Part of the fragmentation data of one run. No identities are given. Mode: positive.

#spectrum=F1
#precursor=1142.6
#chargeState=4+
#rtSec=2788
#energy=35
Product m/z	Height
1437.9	1.00
1201.6	0.51
1126.9	0.34
1045.6	0.31
932.5	0.29
1259.3	0.28
836.8	0.24
958.8	0.24
1429.1	0.21
1075.7	0.19

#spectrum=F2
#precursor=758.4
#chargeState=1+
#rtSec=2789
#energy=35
Product m/z	Height
741.5	1.00
740.5	0.80
714.4	0.41
739.8	0.33
698.5	0.22
723.5	0.17
480.2	0.15
722.5	0.13
566.2	0.12
584.4	0.11

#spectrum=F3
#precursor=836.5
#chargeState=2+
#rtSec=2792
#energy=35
Product m/z	Height
1045.7	1.00
932.5	0.95
627.5	0.69
740.5	0.57
1201.7	0.44
758.5	0.41
601.6	0.39
714.7	0.38
1046.6	0.37
827.8	0.30

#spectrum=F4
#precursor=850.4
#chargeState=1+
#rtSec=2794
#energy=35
Product m/z	Height
779.4	1.00
833.6	0.67
718.4	0.53
664.4	0.48
832.7	0.42
605.3	0.33
831.7	0.23
551.2	0.17
639.5	0.13
722.5	0.12

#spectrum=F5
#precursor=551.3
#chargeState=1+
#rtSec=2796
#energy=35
Product m/z	Height
534.3	1.00
533.4	0.59
523.3	0.29
252.1	0.22
516.4	0.16
438.1	0.14
506.2	0.14
437.1	0.12
347.2	0.11
363.1	0.08

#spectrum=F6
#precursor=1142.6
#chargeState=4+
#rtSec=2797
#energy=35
Product m/z	Height
1437.9	1.00
1201.3	0.53
1201.9	0.50
932.6	0.41
1045.7	0.39
958.8	0.37
1213.1	0.37
1127.3	0.36
951.3	0.36
1126.6	0.35

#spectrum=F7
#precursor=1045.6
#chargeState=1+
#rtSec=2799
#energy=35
Product m/z	Height
1027.6	1.00
1028.7	0.41
1015.6	0.29
1001.6	0.27
758.6	0.17
1009.4	0.10
521.3	0.09
1010.5	0.09
741.4	0.08
845.6	0.07

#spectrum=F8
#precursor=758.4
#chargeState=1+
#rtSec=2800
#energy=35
Product m/z	Height
741.4	1.00
740.5	0.90
714.4	0.38
698.5	0.19
739.7	0.19
723.5	0.17
566.3	0.14
722.6	0.13
497.4	0.11
480.3	0.10

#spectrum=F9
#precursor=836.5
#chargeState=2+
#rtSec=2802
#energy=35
Product m/z	Height
1045.6	1.00
932.5	0.98
627.5	0.56
740.5	0.49
758.4	0.47
1201.8	0.36
1046.6	0.34
714.5	0.34
601.6	0.31
827.7	0.30

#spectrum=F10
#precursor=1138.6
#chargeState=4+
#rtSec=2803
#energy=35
Product m/z	Height
1119.6	1.00
1120.7	0.65
1201.5	0.40
1437.8	0.38
1123.6	0.34
1093.6	0.28
1109.6	0.24
1440.0	0.22
1024.9	0.22
1343.4	0.19

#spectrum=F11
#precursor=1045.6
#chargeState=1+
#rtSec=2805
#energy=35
Product m/z	Height
1027.7	1.00
1028.6	0.40
1015.6	0.27
1001.5	0.27
1026.9	0.17
758.5	0.16
997.6	0.10
1009.6	0.10
741.4	0.09
845.6	0.08

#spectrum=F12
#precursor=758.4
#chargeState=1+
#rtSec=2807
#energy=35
Product m/z	Height
740.5	1.00
741.5	0.89
714.6	0.28
698.4	0.24
739.7	0.23
723.5	0.15
722.3	0.14
480.3	0.12
567.3	0.11
696.5	0.11

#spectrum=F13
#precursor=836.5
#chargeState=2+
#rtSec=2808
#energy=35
Product m/z	Height
932.5	1.00
1045.6	1.00
740.5	0.64
627.5	0.56
758.5	0.50
1201.8	0.44
714.7	0.41
1046.6	0.37
818.5	0.33
819.2	0.30

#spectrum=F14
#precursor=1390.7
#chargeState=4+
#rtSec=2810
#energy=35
Product m/z	Height
1594.5	1.00
1202.0	0.83
1480.5	0.77
1438.0	0.74
1316.0	0.71
1633.3	0.61
1373.4	0.60
951.4	0.58
1201.4	0.57
1344.1	0.55

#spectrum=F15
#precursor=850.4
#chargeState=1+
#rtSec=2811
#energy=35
Product m/z	Height
833.4	1.00
779.4	0.92
718.4	0.59
664.4	0.49
832.3	0.40
605.4	0.22
817.8	0.19
639.4	0.15
551.3	0.14
831.4	0.14

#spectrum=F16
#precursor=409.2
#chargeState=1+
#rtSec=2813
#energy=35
Product m/z	Height
178.2	1.00
391.1	0.96
392.2	0.80
263.2	0.59
206.1	0.39
390.3	0.13
221.2	0.11
296.1	0.10
364.5	0.10
315.0	0.10

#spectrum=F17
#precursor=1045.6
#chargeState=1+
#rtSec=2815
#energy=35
Product m/z	Height
1027.7	1.00
1015.6	0.39
1028.6	0.39
1001.6	0.29
1027.0	0.21
758.6	0.20
1009.6	0.10
1010.5	0.10
997.6	0.09
741.5	0.09

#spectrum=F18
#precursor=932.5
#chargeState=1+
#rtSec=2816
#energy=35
Product m/z	Height
914.6	1.00
902.5	0.44
915.5	0.39
913.9	0.31
888.4	0.30
758.3	0.18
741.4	0.17
884.5	0.16
896.5	0.13
897.5	0.12

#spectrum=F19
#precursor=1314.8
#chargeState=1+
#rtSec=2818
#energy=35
Product m/z	Height
1296.7	1.00
1254.8	0.42
1297.7	0.34
1270.8	0.33
1284.9	0.25
758.4	0.22
939.7	0.21
1140.8	0.14
1053.6	0.14
1122.6	0.12

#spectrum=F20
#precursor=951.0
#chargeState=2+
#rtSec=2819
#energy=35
Product m/z	Height
836.6	1.00
932.5	0.99
1045.6	0.97
837.2	0.93
933.5	0.81
1201.7	0.80
856.6	0.60
758.5	0.46
845.6	0.42
1202.7	0.36

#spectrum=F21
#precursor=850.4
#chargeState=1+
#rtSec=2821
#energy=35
Product m/z	Height
779.4	1.00
833.5	0.87
664.3	0.53
718.4	0.48
832.4	0.37
605.3	0.26
551.4	0.19
818.3	0.16
831.6	0.15
647.4	0.14

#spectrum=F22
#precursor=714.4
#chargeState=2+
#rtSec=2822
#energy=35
Product m/z	Height
601.6	1.00
932.6	0.81
696.5	0.55
1045.6	0.48
697.2	0.43
758.5	0.32
695.6	0.31
933.7	0.29
383.4	0.27
845.6	0.24

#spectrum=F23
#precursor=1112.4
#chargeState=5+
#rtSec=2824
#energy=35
Product m/z	Height
1225.2	1.00
1196.5	0.61
1281.9	0.53
1201.8	0.41
1438.0	0.41
1053.0	0.40
1171.3	0.38
1253.2	0.33
958.8	0.31
959.5	0.28

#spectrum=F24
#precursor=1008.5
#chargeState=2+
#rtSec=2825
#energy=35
Product m/z	Height
836.8	1.00
951.8	0.70
1045.7	0.67
932.6	0.62
951.1	0.61
1201.7	0.59
971.4	0.49
845.6	0.29
758.5	0.28
1084.5	0.27

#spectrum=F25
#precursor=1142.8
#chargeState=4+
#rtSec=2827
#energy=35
Product m/z	Height
1438.5	1.00
1437.8	0.90
1437.2	0.60
1201.9	0.59
1045.7	0.57
959.0	0.53
951.4	0.52
1127.4	0.51
932.5	0.51
1259.4	0.47

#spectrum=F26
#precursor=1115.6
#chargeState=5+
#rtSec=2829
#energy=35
Product m/z	Height
1103.2	1.00
1099.0	0.88
1099.9	0.60
1229.0	0.33
1343.4	0.32
1257.3	0.31
1175.4	0.27
1213.0	0.26
964.3	0.25
1201.7	0.25

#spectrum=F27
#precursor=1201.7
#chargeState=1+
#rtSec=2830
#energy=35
Product m/z	Height
1183.7	1.00
1184.8	0.52
1141.7	0.38
1157.8	0.33
1045.6	0.26
1171.8	0.22
1166.7	0.20
826.5	0.20
951.3	0.20
758.5	0.19

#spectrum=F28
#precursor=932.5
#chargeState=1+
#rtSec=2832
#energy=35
Product m/z	Height
914.6	1.00
915.6	0.44
902.5	0.38
888.6	0.26
758.5	0.16
913.5	0.14
741.6	0.12
884.5	0.12
897.4	0.09
896.5	0.09

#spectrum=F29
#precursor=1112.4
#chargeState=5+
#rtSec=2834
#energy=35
Product m/z	Height
1225.2	1.00
1053.5	0.72
1253.3	0.42
1196.4	0.42
1438.0	0.40
1201.5	0.40
958.8	0.35
1171.3	0.33
1282.3	0.31
1343.7	0.30

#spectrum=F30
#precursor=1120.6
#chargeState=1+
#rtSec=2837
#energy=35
Product m/z	Height
1102.6	1.00
1103.5	1.00
1007.6	0.78
1092.6	0.58
878.5	0.27
1021.6	0.25
1075.6	0.22
1085.5	0.19
991.7	0.16
860.5	0.14

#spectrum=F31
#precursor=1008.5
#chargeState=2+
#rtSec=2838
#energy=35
Product m/z	Height
932.5	1.00
1045.6	1.00
1201.7	0.99
836.5	0.97
951.7	0.95
837.2	0.89
951.0	0.88
971.5	0.71
991.7	0.55
758.5	0.48

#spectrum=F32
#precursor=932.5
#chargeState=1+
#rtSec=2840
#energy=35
Product m/z	Height
914.6	1.00
902.5	0.41
915.6	0.34
888.5	0.26
741.5	0.20
913.7	0.20
758.5	0.19
897.6	0.15
884.5	0.14
521.3	0.12

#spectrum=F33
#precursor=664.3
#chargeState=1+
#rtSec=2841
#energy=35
Product m/z	Height
647.4	1.00
646.4	0.68
636.3	0.46
551.3	0.28
645.8	0.19
619.4	0.18
629.3	0.14
628.4	0.07
478.3	0.07
550.3	0.07

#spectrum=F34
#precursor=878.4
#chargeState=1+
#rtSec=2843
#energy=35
Product m/z	Height
861.5	1.00
860.6	0.78
850.4	0.66
765.4	0.48
859.9	0.24
833.5	0.18
843.5	0.16
761.4	0.15
779.5	0.15
551.3	0.11

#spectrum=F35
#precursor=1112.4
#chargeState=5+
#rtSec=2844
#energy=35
Product m/z	Height
1225.2	1.00
1201.6	0.63
959.1	0.54
1196.2	0.48
1282.1	0.46
1052.9	0.43
1437.6	0.41
1343.9	0.40
1171.8	0.39
1253.1	0.36

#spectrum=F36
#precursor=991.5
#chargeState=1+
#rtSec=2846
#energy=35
Product m/z	Height
878.4	1.00
973.6	0.83
974.6	0.81
963.6	0.46
972.8	0.35
946.6	0.23
962.9	0.23
956.5	0.18
892.5	0.18
860.4	0.15

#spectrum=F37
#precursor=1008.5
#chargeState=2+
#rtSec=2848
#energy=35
Product m/z	Height
951.3	1.00
836.8	0.91
932.5	0.55
1201.7	0.53
1045.7	0.51
971.6	0.40
991.8	0.30
1084.6	0.26
990.7	0.25
845.5	0.24

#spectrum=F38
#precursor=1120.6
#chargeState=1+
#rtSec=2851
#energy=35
Product m/z	Height
1102.6	1.00
1103.5	0.83
1007.7	0.61
1092.6	0.60
1021.4	0.26
878.4	0.24
989.5	0.22
1075.6	0.21
991.5	0.17
1007.0	0.16

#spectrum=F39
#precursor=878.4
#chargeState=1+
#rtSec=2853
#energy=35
Product m/z	Height
861.4	1.00
860.5	0.76
850.4	0.66
765.5	0.47
833.4	0.19
859.8	0.19
761.4	0.16
779.4	0.14
843.5	0.14
664.4	0.13

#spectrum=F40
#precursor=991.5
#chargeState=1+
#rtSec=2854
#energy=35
Product m/z	Height
974.5	1.00
878.4	0.99
973.6	0.88
963.6	0.47
972.7	0.30
963.0	0.26
892.5	0.24
860.5	0.21
946.6	0.18
664.4	0.13

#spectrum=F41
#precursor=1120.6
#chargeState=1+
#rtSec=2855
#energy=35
Product m/z	Height
1102.6	1.00
1103.6	0.99
1007.7	0.67
1092.7	0.51
1101.8	0.27
989.4	0.26
1021.6	0.24
878.5	0.20
991.5	0.18
1006.9	0.17

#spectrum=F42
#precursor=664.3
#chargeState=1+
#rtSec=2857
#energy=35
Product m/z	Height
647.4	1.00
646.6	1.00
636.3	0.49
551.3	0.34
645.8	0.29
629.4	0.19
619.4	0.17
628.1	0.08
618.6	0.07
550.2	0.07

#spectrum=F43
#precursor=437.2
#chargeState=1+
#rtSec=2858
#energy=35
Product m/z	Height
409.2	1.00
419.1	0.91
249.2	0.59
267.0	0.51
324.2	0.25
251.2	0.13
352.2	0.11
221.1	0.09
392.1	0.09
418.4	0.08

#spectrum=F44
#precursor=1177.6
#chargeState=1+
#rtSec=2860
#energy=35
Product m/z	Height
1159.5	1.00
1160.5	0.74
1064.4	0.61
1149.6	0.39
878.4	0.34
1102.6	0.22
1142.6	0.21
860.4	0.19
1048.6	0.17
1078.6	0.16

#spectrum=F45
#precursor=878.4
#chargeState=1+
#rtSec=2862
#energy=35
Product m/z	Height
860.7	1.00
861.5	0.83
850.4	0.65
765.4	0.60
859.9	0.34
833.5	0.18
843.5	0.17
761.3	0.16
779.5	0.15
551.4	0.11

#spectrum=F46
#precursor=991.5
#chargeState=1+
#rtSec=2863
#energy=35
Product m/z	Height
973.6	1.00
974.6	0.95
878.5	0.95
963.6	0.63
892.5	0.26
962.9	0.26
946.6	0.26
972.6	0.26
860.6	0.23
877.7	0.18

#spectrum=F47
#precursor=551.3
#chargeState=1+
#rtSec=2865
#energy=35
Product m/z	Height
534.3	1.00
533.4	0.62
523.3	0.28
252.2	0.21
516.3	0.17
506.5	0.13
438.3	0.12
437.4	0.11
532.6	0.11
347.1	0.09

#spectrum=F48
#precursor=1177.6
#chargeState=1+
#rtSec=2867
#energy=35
Product m/z	Height
1159.8	1.00
1160.7	0.68
1149.6	0.45
1064.6	0.43
878.4	0.34
1159.1	0.27
860.5	0.22
1102.6	0.21
1142.8	0.20
1078.5	0.20

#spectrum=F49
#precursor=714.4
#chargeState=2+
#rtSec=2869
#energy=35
Product m/z	Height
601.6	1.00
932.5	0.71
697.1	0.60
696.3	0.46
758.4	0.33
1045.5	0.33
383.3	0.29
845.5	0.23
695.5	0.23
933.5	0.21

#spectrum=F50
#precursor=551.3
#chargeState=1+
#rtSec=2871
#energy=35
Product m/z	Height
534.2	1.00
533.2	0.45
523.3	0.32
252.1	0.22
516.3	0.15
438.2	0.14
532.6	0.12
437.3	0.10
506.3	0.10
347.2	0.08

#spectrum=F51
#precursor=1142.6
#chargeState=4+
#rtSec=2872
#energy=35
Product m/z	Height
1438.0	1.00
1437.1	0.46
932.4	0.40
1201.9	0.39
1045.4	0.39
959.0	0.38
1429.2	0.32
1126.7	0.31
1337.9	0.31
1259.2	0.28

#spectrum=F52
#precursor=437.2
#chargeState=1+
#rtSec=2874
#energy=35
Product m/z	Height
409.2	1.00
418.9	0.67
249.1	0.64
419.6	0.50
267.1	0.48
324.1	0.19
352.3	0.15
221.1	0.10
156.1	0.10
401.1	0.10

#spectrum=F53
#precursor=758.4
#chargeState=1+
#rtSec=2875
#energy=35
Product m/z	Height
740.4	1.00
741.4	0.88
714.4	0.27
698.6	0.20
739.5	0.14
722.0	0.13
566.4	0.13
723.4	0.09
696.4	0.09
680.3	0.08

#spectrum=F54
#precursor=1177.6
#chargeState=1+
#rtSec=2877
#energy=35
Product m/z	Height
1159.7	1.00
1160.6	0.92
1064.7	0.55
1149.7	0.45
878.4	0.38
1078.5	0.34
1159.0	0.32
860.5	0.29
991.5	0.28
1161.9	0.27

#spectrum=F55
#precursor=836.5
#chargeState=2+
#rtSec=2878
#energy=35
Product m/z	Height
932.6	1.00
1045.6	0.94
627.4	0.62
740.5	0.60
818.6	0.54
758.4	0.49
1046.7	0.48
1201.7	0.43
933.6	0.42
601.7	0.39

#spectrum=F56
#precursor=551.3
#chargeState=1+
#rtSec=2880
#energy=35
Product m/z	Height
534.3	1.00
533.2	0.67
523.3	0.29
252.1	0.20
516.3	0.16
506.3	0.12
438.1	0.10
437.2	0.10
347.3	0.08
515.2	0.08

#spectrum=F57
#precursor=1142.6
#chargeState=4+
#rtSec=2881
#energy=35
Product m/z	Height
1437.5	1.00
1438.5	0.60
958.9	0.45
1045.6	0.41
1213.4	0.40
1201.9	0.36
951.4	0.32
932.5	0.31
1428.9	0.29
1201.1	0.27

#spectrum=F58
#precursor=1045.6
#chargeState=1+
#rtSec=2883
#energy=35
Product m/z	Height
1027.7	1.00
1028.7	0.38
1015.6	0.36
1001.5	0.32
1027.0	0.25
758.5	0.23
1009.7	0.13
1010.8	0.11
741.5	0.10
845.5	0.08

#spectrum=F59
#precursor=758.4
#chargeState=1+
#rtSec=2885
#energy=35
Product m/z	Height
740.4	1.00
741.5	0.82
714.5	0.24
698.5	0.21
643.8	0.14
722.3	0.12
739.5	0.12
723.4	0.11
713.9	0.10
673.5	0.10

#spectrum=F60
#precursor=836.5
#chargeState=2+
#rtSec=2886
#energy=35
Product m/z	Height
932.5	1.00
1045.6	0.70
627.4	0.56
740.5	0.52
817.8	0.50
1201.8	0.45
758.5	0.44
818.8	0.37
658.1	0.35
1046.7	0.31

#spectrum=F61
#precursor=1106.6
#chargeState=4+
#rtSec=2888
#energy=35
Product m/z	Height
1088.0	1.00
1063.7	0.97
1088.7	0.93
1429.0	0.92
1091.1	0.90
1045.6	0.81
932.5	0.76
1201.9	0.73
1163.8	0.72
1438.1	0.71

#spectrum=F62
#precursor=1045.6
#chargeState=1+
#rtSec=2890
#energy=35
Product m/z	Height
1027.7	1.00
1015.6	0.38
1028.6	0.36
1001.6	0.35
1026.9	0.27
758.7	0.18
983.5	0.15
1009.6	0.14
997.7	0.11
1010.6	0.10

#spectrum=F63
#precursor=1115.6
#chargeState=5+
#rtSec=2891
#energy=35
Product m/z	Height
1099.8	1.00
1103.7	0.81
1103.0	0.73
1229.1	0.59
1200.3	0.48
1056.6	0.41
964.8	0.37
932.5	0.36
1098.9	0.34
959.4	0.32

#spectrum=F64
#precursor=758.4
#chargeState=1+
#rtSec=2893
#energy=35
Product m/z	Height
740.6	1.00
741.5	0.83
739.9	0.52
714.4	0.48
698.6	0.26
722.3	0.25
566.4	0.16
680.4	0.14
723.5	0.13
696.7	0.12

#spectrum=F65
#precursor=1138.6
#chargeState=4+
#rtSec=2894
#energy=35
Product m/z	Height
1119.6	1.00
1120.6	0.82
1438.1	0.52
1063.5	0.28
1437.4	0.25
1109.6	0.24
1123.4	0.23
1045.5	0.22
1121.6	0.22
1431.5	0.22

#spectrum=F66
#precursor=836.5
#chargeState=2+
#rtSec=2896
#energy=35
Product m/z	Height
1045.7	1.00
932.5	0.98
627.4	0.73
740.6	0.67
1201.8	0.61
758.6	0.40
818.0	0.40
601.4	0.40
818.6	0.39
819.4	0.37

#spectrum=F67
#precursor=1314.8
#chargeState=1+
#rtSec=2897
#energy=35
Product m/z	Height
1296.7	1.00
1284.8	0.34
1255.0	0.34
1297.8	0.29
1271.0	0.24
1053.7	0.23
939.5	0.16
1140.8	0.14
1278.8	0.13
808.5	0.12

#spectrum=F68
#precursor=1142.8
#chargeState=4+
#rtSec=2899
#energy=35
Product m/z	Height
1437.6	1.00
1201.6	0.78
1438.6	0.61
1045.5	0.38
959.2	0.38
932.6	0.37
1429.0	0.31
951.3	0.28
1213.5	0.27
1129.8	0.25

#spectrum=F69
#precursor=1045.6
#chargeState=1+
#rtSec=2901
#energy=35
Product m/z	Height
1027.7	1.00
1028.7	0.48
1015.7	0.34
1001.6	0.31
1027.1	0.27
1009.6	0.14
758.7	0.12
521.2	0.09
997.8	0.09
1010.6	0.09

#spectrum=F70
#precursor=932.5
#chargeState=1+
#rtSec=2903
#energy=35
Product m/z	Height
914.6	1.00
915.5	0.57
914.0	0.48
902.6	0.40
741.4	0.25
888.7	0.23
758.6	0.21
896.4	0.18
888.1	0.16
884.5	0.15

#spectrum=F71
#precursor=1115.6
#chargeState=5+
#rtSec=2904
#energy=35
Product m/z	Height
1103.4	1.00
1099.2	0.73
1100.1	0.61
1228.9	0.60
1257.1	0.41
1224.8	0.40
1343.4	0.37
1200.2	0.35
932.4	0.33
964.1	0.32

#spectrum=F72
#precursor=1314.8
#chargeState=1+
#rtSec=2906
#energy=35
Product m/z	Height
1296.8	1.00
1284.8	0.55
1254.7	0.53
1297.8	0.49
939.7	0.41
1270.7	0.40
1053.7	0.25
1278.7	0.24
1140.6	0.22
758.5	0.19

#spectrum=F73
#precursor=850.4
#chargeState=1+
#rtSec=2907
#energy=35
Product m/z	Height
779.6	1.00
718.5	0.80
833.6	0.78
831.9	0.77
664.5	0.54
832.9	0.35
605.4	0.30
778.9	0.25
735.8	0.21
817.8	0.17

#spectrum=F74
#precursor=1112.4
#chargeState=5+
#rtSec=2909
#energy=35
Product m/z	Height
1225.1	1.00
1201.6	0.51
1253.4	0.50
1053.2	0.50
959.2	0.45
1196.2	0.41
1171.2	0.35
1344.1	0.33
1438.1	0.32
1282.2	0.29

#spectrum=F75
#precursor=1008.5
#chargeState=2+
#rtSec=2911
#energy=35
Product m/z	Height
951.4	1.00
932.5	0.52
836.6	0.51
1201.7	0.48
1045.6	0.44
971.6	0.32
837.2	0.30
1084.6	0.24
845.6	0.22
1046.7	0.21

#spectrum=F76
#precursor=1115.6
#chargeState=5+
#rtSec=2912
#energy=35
Product m/z	Height
1099.7	1.00
1103.4	0.98
1099.0	0.54
1229.0	0.44
951.4	0.36
1200.2	0.33
1257.5	0.30
932.6	0.29
1285.5	0.28
1094.9	0.27

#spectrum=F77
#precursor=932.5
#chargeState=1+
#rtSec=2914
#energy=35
Product m/z	Height
914.5	1.00
902.5	0.36
915.6	0.34
888.5	0.29
913.6	0.16
741.4	0.13
758.4	0.10
896.7	0.10
884.6	0.10
897.7	0.09

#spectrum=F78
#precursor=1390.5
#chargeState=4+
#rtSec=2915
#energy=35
Product m/z	Height
1594.6	1.00
1480.6	0.94
1438.0	0.92
1633.0	0.89
1202.0	0.70
1561.9	0.62
1627.5	0.58
1316.4	0.56
1437.3	0.55
1561.2	0.54

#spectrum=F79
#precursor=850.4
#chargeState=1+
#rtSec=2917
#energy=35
Product m/z	Height
779.4	1.00
833.5	0.98
718.4	0.64
831.8	0.57
664.5	0.55
832.6	0.55
605.5	0.22
551.4	0.21
735.8	0.20
814.0	0.18

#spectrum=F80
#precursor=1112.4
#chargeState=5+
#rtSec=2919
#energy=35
Product m/z	Height
1224.6	1.00
1253.3	0.85
1225.3	0.83
1196.2	0.76
1053.2	0.71
1171.7	0.58
1343.9	0.58
1220.7	0.55
1281.7	0.53
959.3	0.52

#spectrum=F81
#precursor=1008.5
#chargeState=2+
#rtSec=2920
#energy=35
Product m/z	Height
951.3	1.00
836.8	0.76
1045.7	0.52
1201.8	0.50
932.5	0.50
971.5	0.44
1084.6	0.26
991.9	0.24
758.6	0.24
990.9	0.22

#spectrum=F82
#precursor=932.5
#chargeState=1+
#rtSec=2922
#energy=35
Product m/z	Height
914.5	1.00
915.6	0.40
902.4	0.35
888.5	0.30
913.7	0.23
741.5	0.20
758.5	0.17
896.8	0.14
884.6	0.13
818.4	0.13

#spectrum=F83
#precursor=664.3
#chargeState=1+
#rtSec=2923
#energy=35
Product m/z	Height
647.4	1.00
646.3	0.79
636.5	0.39
551.4	0.29
645.7	0.22
619.3	0.17
629.3	0.16
628.0	0.09
550.1	0.09
347.3	0.08

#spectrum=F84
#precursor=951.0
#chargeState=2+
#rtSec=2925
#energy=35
Product m/z	Height
836.6	1.00
932.5	0.88
1045.6	0.76
837.3	0.71
933.5	0.62
856.6	0.58
1201.8	0.48
758.4	0.44
845.4	0.36
1046.7	0.29

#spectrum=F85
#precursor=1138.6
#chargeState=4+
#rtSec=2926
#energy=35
Product m/z	Height
1120.6	1.00
1438.4	0.55
1201.9	0.51
1429.1	0.41
1118.4	0.34
1437.5	0.32
1123.7	0.29
1202.7	0.29
1063.4	0.28
1045.6	0.28

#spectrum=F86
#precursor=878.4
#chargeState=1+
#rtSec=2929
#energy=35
Product m/z	Height
861.5	1.00
860.5	0.82
850.4	0.59
765.3	0.58
833.5	0.18
859.7	0.16
843.4	0.15
761.3	0.14
779.5	0.14
551.2	0.13

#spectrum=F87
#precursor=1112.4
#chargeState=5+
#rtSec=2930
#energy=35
Product m/z	Height
1225.1	1.00
1196.3	0.49
1171.7	0.39
1053.3	0.38
1253.4	0.38
1202.0	0.30
959.5	0.30
1344.0	0.30
958.8	0.29
1281.5	0.29

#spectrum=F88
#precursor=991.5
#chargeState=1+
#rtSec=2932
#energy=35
Product m/z	Height
973.6	1.00
974.5	0.85
878.6	0.64
963.7	0.49
972.7	0.40
878.0	0.39
962.9	0.22
946.6	0.18
892.6	0.17
956.5	0.17

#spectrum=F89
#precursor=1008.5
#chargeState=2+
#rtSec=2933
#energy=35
Product m/z	Height
951.3	1.00
836.6	0.84
932.6	0.69
1201.7	0.66
1045.6	0.60
971.5	0.55
991.4	0.37
845.5	0.27
758.6	0.26
780.3	0.21

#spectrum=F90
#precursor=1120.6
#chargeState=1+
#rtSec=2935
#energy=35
Product m/z	Height
1102.6	1.00
1103.5	0.72
1007.5	0.70
1092.5	0.45
878.5	0.20
1101.8	0.20
1104.6	0.19
989.3	0.19
1075.4	0.15
990.4	0.14

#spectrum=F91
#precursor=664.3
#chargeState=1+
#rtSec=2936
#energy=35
Product m/z	Height
646.2	1.00
647.3	0.94
636.5	0.36
551.3	0.22
629.3	0.19
619.3	0.19
617.9	0.12
550.1	0.10
635.8	0.09
628.0	0.09

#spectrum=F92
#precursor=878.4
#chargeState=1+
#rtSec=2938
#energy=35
Product m/z	Height
860.6	1.00
861.5	0.84
765.3	0.59
850.5	0.57
859.7	0.20
833.5	0.16
761.4	0.15
779.5	0.15
551.2	0.14
843.6	0.12

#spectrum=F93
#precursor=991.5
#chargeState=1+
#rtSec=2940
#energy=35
Product m/z	Height
974.5	1.00
973.6	0.92
878.5	0.91
963.6	0.63
972.8	0.41
946.5	0.26
860.5	0.22
892.5	0.20
963.0	0.17
956.6	0.15

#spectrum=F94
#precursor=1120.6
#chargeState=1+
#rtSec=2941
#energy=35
Product m/z	Height
1102.6	1.00
1103.6	0.89
1007.6	0.70
1092.6	0.51
1101.9	0.37
878.4	0.21
1006.8	0.20
991.7	0.20
1085.4	0.18
1084.1	0.16

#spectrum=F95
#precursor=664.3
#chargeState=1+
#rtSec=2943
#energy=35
Product m/z	Height
647.4	1.00
646.3	0.86
636.4	0.43
551.3	0.26
645.5	0.24
619.4	0.18
629.3	0.15
604.8	0.08
628.4	0.07
550.1	0.07

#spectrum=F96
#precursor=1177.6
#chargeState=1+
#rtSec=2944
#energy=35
Product m/z	Height
1159.6	1.00
1160.6	0.52
1064.6	0.46
1149.6	0.38
878.5	0.37
1102.6	0.23
1078.7	0.18
1142.7	0.16
860.5	0.16
1046.6	0.15

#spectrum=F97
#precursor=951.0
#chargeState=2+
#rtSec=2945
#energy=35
Product m/z	Height
836.8	1.00
932.5	0.49
1045.6	0.41
856.5	0.40
933.5	0.34
1201.8	0.31
1046.6	0.17
845.4	0.16
758.4	0.15
934.4	0.14

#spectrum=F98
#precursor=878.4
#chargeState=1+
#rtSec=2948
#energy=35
Product m/z	Height
861.5	1.00
860.7	0.93
765.3	0.61
850.5	0.59
859.9	0.38
843.4	0.21
833.5	0.19
779.4	0.18
761.4	0.16
664.3	0.14

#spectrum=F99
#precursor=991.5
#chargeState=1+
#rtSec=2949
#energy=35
Product m/z	Height
973.6	1.00
974.5	0.85
878.6	0.84
963.8	0.48
972.8	0.36
963.1	0.34
877.8	0.28
946.6	0.22
860.6	0.19
805.4	0.18

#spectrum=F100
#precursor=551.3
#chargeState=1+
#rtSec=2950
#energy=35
Product m/z	Height
534.2	1.00
533.2	0.57
523.2	0.29
532.5	0.22
252.0	0.17
506.3	0.16
437.2	0.14
438.2	0.12
516.3	0.11
515.6	0.08

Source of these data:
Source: Homo sapiens
Instrument: Thermo LTQ XL
Preparation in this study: Sweat pooled, frozen, lyophilized; SDS-PAGE in 2 gels (175 ug peptides or 2 ug protein), slices excised, in-gel digested, reversed-phase nanoLC-MS/MS (Easy-Spray PepMap) on LTQ XL.
Sample: fraction: gel slice 8; material: sweat; method: gel loaded with 175ug_Peptide; treatment: exercise on treadmill; chromatography: Reversed phase; Easy-Spray PepMap 50µm x 150µm, 100Å, 2µm
Dataset: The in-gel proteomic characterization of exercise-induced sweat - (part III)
